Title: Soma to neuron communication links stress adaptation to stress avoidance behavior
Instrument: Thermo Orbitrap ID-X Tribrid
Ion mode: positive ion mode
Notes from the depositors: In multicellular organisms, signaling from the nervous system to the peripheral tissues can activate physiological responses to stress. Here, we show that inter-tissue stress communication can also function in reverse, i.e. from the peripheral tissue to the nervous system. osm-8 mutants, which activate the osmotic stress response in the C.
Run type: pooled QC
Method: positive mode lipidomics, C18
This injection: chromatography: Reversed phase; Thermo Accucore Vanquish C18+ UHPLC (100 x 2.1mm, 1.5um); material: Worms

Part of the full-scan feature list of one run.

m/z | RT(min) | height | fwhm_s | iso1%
454.374 | 2.37 | 4.4e5 | 18 | 24
504.306 | 2.37 | 3.1e5 | 11 | 34
300.326 | 2.37 | 2.7e5 | 12 | -
532.338 | 2.37 | 1.7e5 | 8 | -
682.408 | 2.40 | 4.4e5 | 27 | 39
366.321 | 2.40 | 3.1e5 | 18 | -
288.181 | 2.40 | 2.5e5 | 154 | -
363.221 | 2.40 | 1.9e5 | 313 | -
410.348 | 2.42 | 4.6e5 | 15 | 22
349.295 | 2.42 | 3.6e5 | 17 | -
351.289 | 2.42 | 2.3e5 | 73 | -
397.183 | 2.42 | 1.6e5 | 131 | -
304.212 | 2.42 | 1.4e5 | 97 | -
376.233 | 2.45 | 5.0e5 | 151 | -
337.274 | 2.45 | 3.9e5 | 12 | -
513.809 | 2.45 | 3.6e5 | 8 | 57
500.275 | 2.45 | 2.8e5 | 6 | -
1026.611 | 2.45 | 2.6e5 | 6 | -
674.402 | 2.45 | 2.5e5 | 14 | -
476.312 | 2.45 | 1.9e5 | 8 | -
581.380 | 2.45 | 1.6e5 | 6 | -
305.269 | 2.47 | 6.6e5 | 15 | 22
272.295 | 2.47 | 6.6e5 | 11 | 17
655.900 | 2.47 | 2.4e5 | 30 | -
422.275 | 2.47 | 1.9e5 | 87 | -
319.195 | 2.47 | 1.5e5 | 135 | -
296.258 | 2.50 | 7.8e5 | 12 | 18
542.322 | 2.50 | 6.9e5 | 11 | 32
922.507 | 2.50 | 2.2e5 | 76 | -
350.326 | 2.50 | 2.0e5 | 17 | -
440.277 | 2.52 | 1.2e6 | 6 | 21
756.444 | 2.52 | 1.6e5 | 21 | -
258.222 | 2.55 | 2.7e5 | 11 | -
322.295 | 2.55 | 2.0e5 | 18 | -
906.512 | 2.55 | 1.8e5 | 76 | -
327.250 | 2.55 | 1.8e5 | 17 | -
678.478 | 2.55 | 1.5e5 | 14 | -
261.242 | 2.55 | 1.5e5 | 17 | -
291.232 | 2.55 | 1.5e5 | 20 | -
580.360 | 2.57 | 4.0e5 | 15 | 34
374.217 | 2.57 | 2.6e5 | 169 | -
842.453 | 2.57 | 2.5e5 | 8 | 37
502.274 | 2.57 | 2.3e5 | 12 | -
692.413 | 2.57 | 1.7e5 | 8 | -
341.157 | 2.57 | 1.7e5 | 61 | -
506.333 | 2.57 | 1.6e5 | 72 | -
372.347 | 2.60 | 3.6e5 | 14 | -
622.371 | 2.60 | 3.2e5 | 9 | 37
655.398 | 2.60 | 3.0e5 | 29 | -
634.452 | 2.60 | 3.0e5 | 12 | -
600.468 | 2.62 | 1.6e5 | 23 | -
383.168 | 2.62 | 1.5e5 | 128 | -
326.378 | 2.65 | 4.6e5 | 12 | 27
590.426 | 2.65 | 3.3e5 | 12 | 44
258.279 | 2.65 | 2.7e5 | 9 | -
329.157 | 2.65 | 1.9e5 | 116 | -
689.963 | 2.65 | 1.4e5 | 14 | -
450.358 | 2.68 | 2.1e5 | 8 | -
694.407 | 2.68 | 1.7e5 | 17 | -
684.386 | 2.68 | 1.5e5 | 27 | -
667.950 | 2.70 | 1.4e6 | 15 | 96
618.376 | 2.70 | 7.0e5 | 24 | 39
506.287 | 2.70 | 5.6e5 | 6 | 37
403.233 | 2.70 | 1.6e5 | 23 | -
284.331 | 2.70 | 1.6e5 | 11 | -
306.240 | 2.73 | 5.8e5 | 12 | -
564.295 | 2.73 | 3.3e5 | 6 | -
570.825 | 2.73 | 3.1e5 | 8 | 74
1334.894 | 2.73 | 2.9e5 | 15 | 84
546.400 | 2.73 | 2.9e5 | 15 | -
452.249 | 2.73 | 2.6e5 | 175 | -
592.326 | 2.73 | 2.2e5 | 8 | -
515.384 | 2.73 | 1.4e5 | 8 | -
1165.747 | 2.75 | 1.1e6 | 15 | 73
346.274 | 2.75 | 5.7e5 | 12 | 25
445.636 | 2.75 | 5.0e5 | 18 | 99
468.389 | 2.75 | 3.5e5 | 21 | -
389.254 | 2.75 | 3.2e5 | 9 | 79
512.416 | 2.75 | 2.9e5 | 21 | -
502.374 | 2.75 | 2.9e5 | 15 | -
700.418 | 2.75 | 2.1e5 | 18 | -
584.882 | 2.75 | 1.7e5 | 14 | -
325.274 | 2.78 | 4.7e5 | 8 | -
662.403 | 2.78 | 3.7e5 | 18 | 39
488.274 | 2.78 | 2.5e5 | 8 | -
458.348 | 2.78 | 2.1e5 | 21 | -
644.393 | 2.80 | 5.3e5 | 27 | 43
708.424 | 2.80 | 2.7e5 | 27 | -
344.207 | 2.80 | 2.3e5 | 262 | -
504.308 | 2.83 | 1.5e6 | 8 | 30
438.270 | 2.83 | 2.0e5 | 88 | -
908.620 | 2.83 | 1.6e5 | 8 | -
530.322 | 2.85 | 1.4e6 | 9 | 25
424.363 | 2.85 | 3.5e5 | 26 | -
307.263 | 2.85 | 3.5e5 | 27 | -
568.337 | 2.85 | 2.3e5 | 14 | -
594.376 | 2.85 | 2.1e5 | 12 | -
538.313 | 2.85 | 2.0e5 | 6 | -
393.755 | 2.85 | 2.0e5 | 11 | 48
608.393 | 2.85 | 1.6e5 | 12 | -
441.300 | 2.85 | 1.5e5 | 30 | -
294.191 | 2.85 | 1.5e5 | 87 | -
304.175 | 2.88 | 2.8e5 | 361 | -
592.360 | 2.88 | 2.5e5 | 17 | 45
327.337 | 2.88 | 1.9e5 | 6 | -
506.296 | 2.88 | 1.8e5 | 90 | -
339.141 | 2.88 | 1.5e5 | 116 | -
400.342 | 2.90 | 9.4e5 | 9 | 32
786.503 | 2.90 | 5.6e5 | 11 | 46
380.337 | 2.90 | 2.4e5 | 24 | -
272.258 | 2.93 | 5.3e5 | 12 | -
570.825 | 2.93 | 3.0e5 | 8 | -
363.310 | 2.93 | 2.4e5 | 18 | -
616.349 | 2.93 | 2.1e5 | 17 | -
402.358 | 2.95 | 1.6e6 | 11 | 25
322.274 | 2.95 | 9.1e5 | 11 | 22
309.279 | 2.95 | 6.1e5 | 30 | -
694.429 | 2.95 | 2.9e5 | 12 | 43
660.387 | 2.95 | 2.6e5 | 27 | -
457.400 | 2.95 | 2.2e5 | 8 | -
610.371 | 2.95 | 2.1e5 | 12 | -
364.342 | 2.95 | 1.7e5 | 18 | -
636.387 | 2.98 | 7.3e5 | 8 | 37
300.181 | 2.98 | 2.4e5 | 64 | -
710.423 | 2.98 | 2.1e5 | 14 | 44
615.346 | 3.00 | 7.0e5 | 17 | -
492.325 | 3.00 | 4.5e5 | 6 | -
579.275 | 3.00 | 3.3e5 | 17 | 39
423.220 | 3.00 | 3.0e5 | 14 | -
732.444 | 3.00 | 2.5e5 | 9 | -
475.297 | 3.00 | 2.4e5 | 6 | -
422.238 | 3.00 | 1.5e5 | 128 | -
606.376 | 3.03 | 1.2e6 | 18 | 37
319.284 | 3.03 | 4.2e5 | 20 | -
746.440 | 3.03 | 2.8e5 | 17 | 54
557.293 | 3.05 | 4.0e5 | 18 | 44
1404.899 | 3.05 | 2.0e5 | 11 | -
275.258 | 3.05 | 1.9e5 | 23 | -
534.355 | 3.05 | 1.9e5 | 11 | -
669.455 | 3.05 | 1.5e5 | 12 | -
494.287 | 3.08 | 3.3e5 | 6 | -
429.300 | 3.08 | 1.6e5 | 9 | -
730.428 | 3.08 | 1.5e5 | 33 | -
370.368 | 3.11 | 3.1e5 | 6 | -
1165.747 | 3.13 | 1.5e6 | 8 | 66
468.971 | 3.13 | 4.1e5 | 14 | 74
670.408 | 3.13 | 3.2e5 | 26 | 33
389.254 | 3.13 | 3.0e5 | 9 | 83
787.526 | 3.13 | 3.0e5 | 14 | 86
270.279 | 3.13 | 2.1e5 | 9 | -
510.291 | 3.13 | 1.5e5 | 90 | -
318.227 | 3.13 | 1.4e5 | 88 | -
676.418 | 3.16 | 8.6e5 | 12 | 41
702.953 | 3.16 | 8.0e5 | 12 | 68
632.392 | 3.16 | 4.1e5 | 27 | -
525.354 | 3.16 | 2.7e5 | 18 | 101
600.468 | 3.16 | 2.1e5 | 17 | -
534.327 | 3.16 | 1.4e5 | 114 | -
311.294 | 3.18 | 4.5e5 | 23 | 20
755.469 | 3.18 | 3.0e5 | 8 | -
281.247 | 3.18 | 2.0e5 | 144 | -
622.408 | 3.18 | 2.0e5 | 14 | -
298.274 | 3.21 | 1.5e6 | 11 | 22
502.290 | 3.21 | 9.4e5 | 8 | 24
482.405 | 3.21 | 7.2e5 | 21 | 27
438.379 | 3.21 | 6.8e5 | 29 | 26
556.442 | 3.21 | 3.0e5 | 15 | -
872.506 | 3.21 | 2.8e5 | 32 | 51
443.334 | 3.21 | 1.7e5 | 21 | -
527.435 | 3.21 | 1.6e5 | 24 | -
339.289 | 3.23 | 1.6e6 | 8 | 19
1008.700 | 3.23 | 7.8e5 | 6 | 61
684.423 | 3.23 | 5.7e5 | 24 | 44
660.423 | 3.23 | 4.0e5 | 17 | 38
1001.656 | 3.23 | 3.5e5 | 6 | -
594.376 | 3.23 | 3.5e5 | 17 | 39
575.345 | 3.23 | 2.0e5 | 8 | -
360.362 | 3.23 | 1.5e5 | 9 | -
748.455 | 3.23 | 1.5e5 | 12 | -
896.464 | 3.26 | 8.6e5 | 6 | 63
608.393 | 3.26 | 7.1e5 | 9 | 41
529.378 | 3.26 | 2.9e5 | 8 | -
1057.791 | 3.28 | 1.2e6 | 6 | 60
1050.747 | 3.28 | 8.7e5 | 8 | 64
587.453 | 3.28 | 4.5e5 | 8 | -
512.416 | 3.28 | 3.0e5 | 15 | -
550.375 | 3.28 | 2.9e5 | 8 | -
522.329 | 3.28 | 2.7e5 | 14 | -
580.408 | 3.28 | 2.4e5 | 6 | -
734.460 | 3.28 | 1.9e5 | 17 | -
744.444 | 3.28 | 1.8e5 | 14 | -
706.429 | 3.28 | 1.6e5 | 17 | -
674.402 | 3.28 | 1.5e5 | 37 | -
658.408 | 3.31 | 5.5e5 | 21 | -
394.353 | 3.31 | 5.2e5 | 23 | 34
758.460 | 3.31 | 3.2e5 | 14 | 51
696.424 | 3.31 | 2.3e5 | 21 | -
567.355 | 3.31 | 2.3e5 | 8 | -
428.373 | 3.31 | 1.6e5 | 38 | -
414.358 | 3.33 | 1.6e6 | 8 | 24
